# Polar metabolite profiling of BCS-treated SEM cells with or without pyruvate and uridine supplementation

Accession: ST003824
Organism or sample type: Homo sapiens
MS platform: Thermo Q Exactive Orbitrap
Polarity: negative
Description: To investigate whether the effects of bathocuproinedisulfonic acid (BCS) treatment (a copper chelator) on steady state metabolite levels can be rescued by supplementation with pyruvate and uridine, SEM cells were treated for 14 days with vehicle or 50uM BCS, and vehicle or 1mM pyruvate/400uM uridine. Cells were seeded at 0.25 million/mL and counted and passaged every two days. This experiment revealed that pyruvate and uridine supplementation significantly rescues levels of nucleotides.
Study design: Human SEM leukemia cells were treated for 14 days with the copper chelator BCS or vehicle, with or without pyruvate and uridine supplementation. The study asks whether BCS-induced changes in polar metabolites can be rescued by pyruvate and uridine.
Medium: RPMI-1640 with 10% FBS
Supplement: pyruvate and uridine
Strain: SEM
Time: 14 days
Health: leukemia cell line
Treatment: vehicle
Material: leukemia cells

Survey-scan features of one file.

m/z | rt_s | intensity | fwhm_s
179.989 | 196 | 3.8e5 | 69
287.997 | 196 | 3.0e5 | 9
204.981 | 196 | 2.7e5 | 15
178.929 | 196 | 2.2e5 | 27
130.017 | 196 | 1.3e5 | 6
250.145 | 196 | 1.1e5 | 9
118.041 | 196 | 1.1e5 | 12
449.011 | 196 | 8.2e4 | 19
170.991 | 196 | 8.0e4 | 6
299.044 | 196 | 7.7e4 | 9
337.980 | 196 | 7.5e4 | 13
458.857 | 197 | 8.5e4 | 19
257.030 | 197 | 7.5e4 | 12
290.979 | 198 | 8.3e5 | 19
398.002 | 198 | 3.4e5 | 27
186.004 | 198 | 2.4e5 | 13
88.004 | 198 | 1.8e5 | 105
224.986 | 198 | 1.8e5 | 9
239.140 | 198 | 8.2e4 | 10
165.992 | 199 | 4.7e5 | 78
322.980 | 199 | 3.8e5 | 33
153.987 | 199 | 1.5e5 | 18
106.995 | 199 | 1.1e5 | 9
173.082 | 199 | 1.1e5 | 19
150.998 | 199 | 9.8e4 | 30
152.983 | 199 | 9.5e4 | 7
277.975 | 199 | 7.5e4 | 9
161.036 | 199 | 6.6e4 | 9
161.009 | 201 | 3.5e5 | 15
908.839 | 201 | 1.8e5 | 19
212.974 | 201 | 1.7e5 | 15
584.909 | 201 | 1.4e5 | 12
321.975 | 201 | 1.2e5 | 12
404.930 | 201 | 1.2e5 | 23
151.001 | 201 | 1.1e5 | 10
153.959 | 201 | 9.9e4 | 12
393.989 | 201 | 7.9e4 | 6
96.977 | 201 | 7.9e4 | 6
279.233 | 201 | 7.8e4 | 9
427.172 | 202 | 1.3e5 | 6
